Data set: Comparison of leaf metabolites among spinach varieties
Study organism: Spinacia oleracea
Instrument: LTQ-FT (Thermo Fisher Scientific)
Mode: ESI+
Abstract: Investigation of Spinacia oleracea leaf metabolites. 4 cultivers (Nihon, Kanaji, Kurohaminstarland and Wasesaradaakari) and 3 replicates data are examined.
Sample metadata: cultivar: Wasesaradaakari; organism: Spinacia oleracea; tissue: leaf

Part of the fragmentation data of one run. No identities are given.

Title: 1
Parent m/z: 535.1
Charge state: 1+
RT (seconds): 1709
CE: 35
mz  Relative intensity
359.1  1.000
$$$$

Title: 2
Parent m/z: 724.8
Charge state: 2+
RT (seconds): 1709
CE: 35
mz  Relative intensity
658.3  1.000
1315.2  0.948
570.2  0.694
849.2  0.689
548.1  0.243
592.3  0.237
702.3  0.226
473.0  0.173
1316.3  0.166
407.3  0.162
319.2  0.150
635.1  0.123
1259.2  0.121
328.1  0.116
394.1  0.113
504.2  0.109
1007.2  0.104
636.5  0.101
850.2  0.090
1037.2  0.076
564.4  0.076
701.2  0.072
699.6  0.069
585.2  0.066
644.2  0.055
473.7  0.054
539.4  0.047
803.3  0.046
1139.2  0.046
980.8  0.045
691.0  0.043
1168.8  0.035
571.2  0.034
467.1  0.032
945.4  0.030
$$$$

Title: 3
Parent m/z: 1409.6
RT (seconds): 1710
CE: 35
mz  Relative intensity
1374.2  1.000
909.6  0.648
1012.1  0.222
1001.9  0.210
$$$$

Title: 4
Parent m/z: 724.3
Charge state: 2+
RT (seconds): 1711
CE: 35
mz  Relative intensity
1315.1  1.000
849.1  0.945
658.2  0.789
570.1  0.774
548.2  0.360
592.2  0.283
473.0  0.282
1259.3  0.191
407.1  0.139
635.1  0.136
813.2  0.104
1007.3  0.104
328.1  0.101
319.2  0.100
702.0  0.086
539.1  0.082
394.1  0.078
699.2  0.075
1037.3  0.073
504.3  0.070
636.2  0.066
519.2  0.054
585.3  0.051
803.1  0.047
564.4  0.045
607.1  0.040
1019.1  0.040
481.2  0.040
700.8  0.036
981.0  0.033
495.2  0.032
752.4  0.032
681.1  0.032
466.9  0.032
225.2  0.030
$$$$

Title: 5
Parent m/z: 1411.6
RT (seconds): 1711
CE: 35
mz  Relative intensity
1047.9  1.000
$$$$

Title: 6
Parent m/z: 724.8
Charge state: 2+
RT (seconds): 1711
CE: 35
mz  Relative intensity
1315.2  1.000
849.1  0.947
658.2  0.934
570.3  0.893
473.0  0.314
592.3  0.306
407.2  0.229
658.9  0.226
548.2  0.184
1007.3  0.130
1316.3  0.123
504.2  0.121
634.9  0.114
1259.1  0.111
319.1  0.102
1037.3  0.091
328.1  0.085
702.3  0.084
547.5  0.079
394.2  0.077
850.3  0.072
701.3  0.068
813.0  0.067
803.2  0.065
564.4  0.065
691.2  0.064
585.2  0.062
1169.1  0.061
645.2  0.057
467.0  0.055
635.9  0.055
661.2  0.054
1137.0  0.052
482.1  0.051
999.0  0.045
548.8  0.044
$$$$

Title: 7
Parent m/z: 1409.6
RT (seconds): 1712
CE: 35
mz  Relative intensity
1277.6  1.000
1084.6  0.421
907.3  0.352
929.4  0.097
$$$$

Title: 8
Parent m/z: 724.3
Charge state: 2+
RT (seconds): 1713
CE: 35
mz  Relative intensity
1315.2  1.000
849.3  0.911
658.2  0.810
570.2  0.738
592.2  0.354
548.2  0.332
473.1  0.293
407.2  0.201
1259.1  0.175
702.1  0.169
319.1  0.137
635.1  0.112
328.1  0.100
561.2  0.099
1007.2  0.094
504.3  0.092
1169.2  0.086
1037.1  0.069
644.1  0.069
482.3  0.068
526.1  0.068
701.1  0.067
813.0  0.062
636.3  0.062
710.2  0.061
981.2  0.061
861.3  0.061
689.7  0.055
1127.1  0.050
803.1  0.049
831.2  0.048
571.3  0.045
873.7  0.044
394.2  0.044
1137.2  0.043
519.1  0.040
$$$$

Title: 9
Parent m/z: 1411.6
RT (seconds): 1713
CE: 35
mz  Relative intensity
1007.5  1.000
1373.7  0.753
1348.9  0.486
1302.5  0.275
1316.9  0.244
748.3  0.179
1319.0  0.151
$$$$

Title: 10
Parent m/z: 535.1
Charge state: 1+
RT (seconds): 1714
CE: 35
mz  Relative intensity
359.1  1.000
345.1  0.241
$$$$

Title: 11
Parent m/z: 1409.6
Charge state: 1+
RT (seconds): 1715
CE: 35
mz  Relative intensity
479.2  1.000
$$$$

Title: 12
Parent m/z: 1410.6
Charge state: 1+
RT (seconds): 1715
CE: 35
mz  Relative intensity
1391.0  1.000
540.3  0.574
$$$$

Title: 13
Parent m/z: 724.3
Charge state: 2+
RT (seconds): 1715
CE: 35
mz  Relative intensity
849.2  1.000
658.2  0.888
570.1  0.617
1315.4  0.524
548.2  0.464
473.1  0.281
702.2  0.209
1314.8  0.206
319.1  0.205
592.3  0.182
407.1  0.161
519.1  0.119
504.2  0.118
1259.3  0.118
635.0  0.116
394.1  0.110
1037.3  0.101
1007.4  0.084
699.3  0.077
328.1  0.063
454.5  0.062
830.9  0.061
636.3  0.056
547.2  0.054
585.2  0.053
1019.1  0.051
813.3  0.049
1168.8  0.047
571.2  0.045
763.5  0.044
659.0  0.041
681.1  0.039
803.3  0.039
710.7  0.038
482.3  0.038
495.2  0.034
$$$$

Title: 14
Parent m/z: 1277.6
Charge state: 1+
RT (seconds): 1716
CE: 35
mz  Relative intensity
1205.0  1.000
$$$$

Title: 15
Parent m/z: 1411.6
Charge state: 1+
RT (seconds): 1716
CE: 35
mz  Relative intensity
1381.8  1.000
1288.8  0.884
$$$$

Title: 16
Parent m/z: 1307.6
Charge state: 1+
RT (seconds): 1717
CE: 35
mz  Relative intensity
1196.6  1.000
$$$$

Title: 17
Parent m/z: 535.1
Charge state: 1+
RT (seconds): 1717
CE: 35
mz  Relative intensity
359.0  1.000
345.1  0.613
$$$$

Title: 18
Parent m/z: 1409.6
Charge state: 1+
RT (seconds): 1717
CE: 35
mz  Relative intensity
1281.8  1.000
464.8  0.267
$$$$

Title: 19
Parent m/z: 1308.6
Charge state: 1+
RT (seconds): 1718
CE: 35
mz  Relative intensity
1242.8  1.000
725.0  0.698
1181.9  0.458
668.7  0.223
1203.6  0.179
703.5  0.160
$$$$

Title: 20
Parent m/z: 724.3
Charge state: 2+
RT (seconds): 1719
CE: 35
mz  Relative intensity
1315.3  1.000
658.0  0.888
570.2  0.640
849.2  0.616
473.3  0.493
519.2  0.420
548.1  0.408
328.0  0.317
561.3  0.312
936.8  0.306
582.8  0.295
385.1  0.237
394.0  0.222
689.8  0.199
701.7  0.194
1163.7  0.156
452.7  0.152
963.6  0.148
1259.1  0.145
831.6  0.145
781.7  0.138
505.2  0.134
1168.7  0.131
1109.2  0.124
571.0  0.122
367.2  0.121
1138.9  0.121
989.9  0.119
653.6  0.117
670.6  0.116
539.9  0.114
1063.4  0.111
591.9  0.110
1255.2  0.105
407.3  0.104
649.3  0.102
$$$$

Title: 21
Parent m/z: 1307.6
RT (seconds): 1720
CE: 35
mz  Relative intensity
1070.1  1.000
799.3  0.478
683.3  0.331
785.5  0.056
$$$$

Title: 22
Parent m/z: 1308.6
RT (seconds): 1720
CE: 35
mz  Relative intensity
418.2  1.000
1241.2  0.260
$$$$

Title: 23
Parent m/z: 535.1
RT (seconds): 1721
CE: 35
mz  Relative intensity
359.1  1.000
345.1  0.404
$$$$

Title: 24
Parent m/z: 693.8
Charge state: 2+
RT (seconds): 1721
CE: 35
mz  Relative intensity
715.2  1.000
595.6  0.780
675.1  0.694
681.2  0.482
676.3  0.462
649.3  0.448
760.6  0.445
782.3  0.412
660.9  0.410
617.1  0.379
536.2  0.293
803.3  0.263
661.8  0.221
1173.7  0.183
609.2  0.183
643.0  0.171
509.7  0.151
799.3  0.151
540.2  0.140
945.7  0.118
500.1  0.112
503.5  0.111
538.3  0.103
678.3  0.084
729.5  0.078
657.6  0.070
443.2  0.068
410.2  0.062
246.7  0.056
657.0  0.054
287.1  0.052
590.4  0.047
946.6  0.045
531.3  0.045
367.5  0.045
614.6  0.043
$$$$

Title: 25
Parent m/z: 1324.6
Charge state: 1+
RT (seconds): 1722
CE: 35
mz  Relative intensity
829.6  1.000
966.9  0.394
916.7  0.314
976.0  0.259
$$$$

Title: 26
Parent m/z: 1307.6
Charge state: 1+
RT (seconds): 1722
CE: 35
mz  Relative intensity
539.5  1.000
891.7  0.866
625.1  0.466
680.4  0.457
806.2  0.300
858.2  0.178
$$$$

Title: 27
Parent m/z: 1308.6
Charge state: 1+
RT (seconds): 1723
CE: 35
mz  Relative intensity
1152.3  1.000
881.8  0.976
1074.5  0.846
852.3  0.314
1023.5  0.200
$$$$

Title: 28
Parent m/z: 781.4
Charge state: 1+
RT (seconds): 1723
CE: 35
mz  Relative intensity
763.4  1.000
768.3  0.497
376.2  0.341
652.6  0.220
604.7  0.216
389.1  0.156
467.7  0.139
465.2  0.120
764.1  0.085
382.2  0.071
737.3  0.042
$$$$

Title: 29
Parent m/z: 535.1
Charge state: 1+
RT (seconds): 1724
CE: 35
mz  Relative intensity
359.1  1.000
345.1  0.176
$$$$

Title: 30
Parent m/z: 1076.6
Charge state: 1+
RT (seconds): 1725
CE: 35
mz  Relative intensity
1048.6  1.000
597.6  0.849
914.1  0.662
990.7  0.406
1058.5  0.281
$$$$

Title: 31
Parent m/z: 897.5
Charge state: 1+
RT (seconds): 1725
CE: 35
mz  Relative intensity
826.4  1.000
696.0  0.609
783.4  0.180
$$$$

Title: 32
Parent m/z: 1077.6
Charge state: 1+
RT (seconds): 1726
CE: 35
mz  Relative intensity
1053.7  1.000
399.0  0.699
983.5  0.605
1032.5  0.450
440.4  0.223
$$$$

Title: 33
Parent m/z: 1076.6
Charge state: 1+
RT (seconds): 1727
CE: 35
mz  Relative intensity
1040.7  1.000
1024.4  0.650
1057.8  0.327
1054.8  0.302
695.5  0.111
584.6  0.064
$$$$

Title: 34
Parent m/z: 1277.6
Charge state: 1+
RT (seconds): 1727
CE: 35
mz  Relative intensity
1103.2  1.000
780.5  0.390
1042.9  0.270
1182.0  0.217
1245.7  0.146
1249.8  0.131
950.8  0.122
$$$$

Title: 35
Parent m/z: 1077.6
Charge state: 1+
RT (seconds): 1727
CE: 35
mz  Relative intensity
1051.6  1.000
901.5  0.252
485.2  0.182
1054.4  0.151
871.1  0.127
840.2  0.108
1057.0  0.064
$$$$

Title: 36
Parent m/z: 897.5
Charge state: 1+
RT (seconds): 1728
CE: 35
mz  Relative intensity
634.6  1.000
739.6  0.628
879.8  0.513
472.1  0.511
869.6  0.147
$$$$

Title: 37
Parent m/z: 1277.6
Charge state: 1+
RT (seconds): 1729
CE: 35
mz  Relative intensity
737.0  1.000
591.8  0.652
1240.2  0.518
1115.2  0.410
410.2  0.317
996.5  0.290
$$$$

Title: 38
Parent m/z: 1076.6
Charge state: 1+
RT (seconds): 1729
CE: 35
mz  Relative intensity
1009.7  1.000
896.5  0.381
784.3  0.316
929.5  0.136
748.4  0.120
695.7  0.110
972.1  0.102
937.4  0.050
$$$$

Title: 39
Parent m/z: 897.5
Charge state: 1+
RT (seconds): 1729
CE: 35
mz  Relative intensity
685.2  1.000
852.8  0.608
756.3  0.607
703.6  0.498
619.4  0.482
865.4  0.467
721.3  0.292
635.2  0.273
$$$$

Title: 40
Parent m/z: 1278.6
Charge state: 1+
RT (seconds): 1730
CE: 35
mz  Relative intensity
1169.6  1.000
854.6  0.884
834.4  0.711
938.8  0.518
810.8  0.198
1097.5  0.116
$$$$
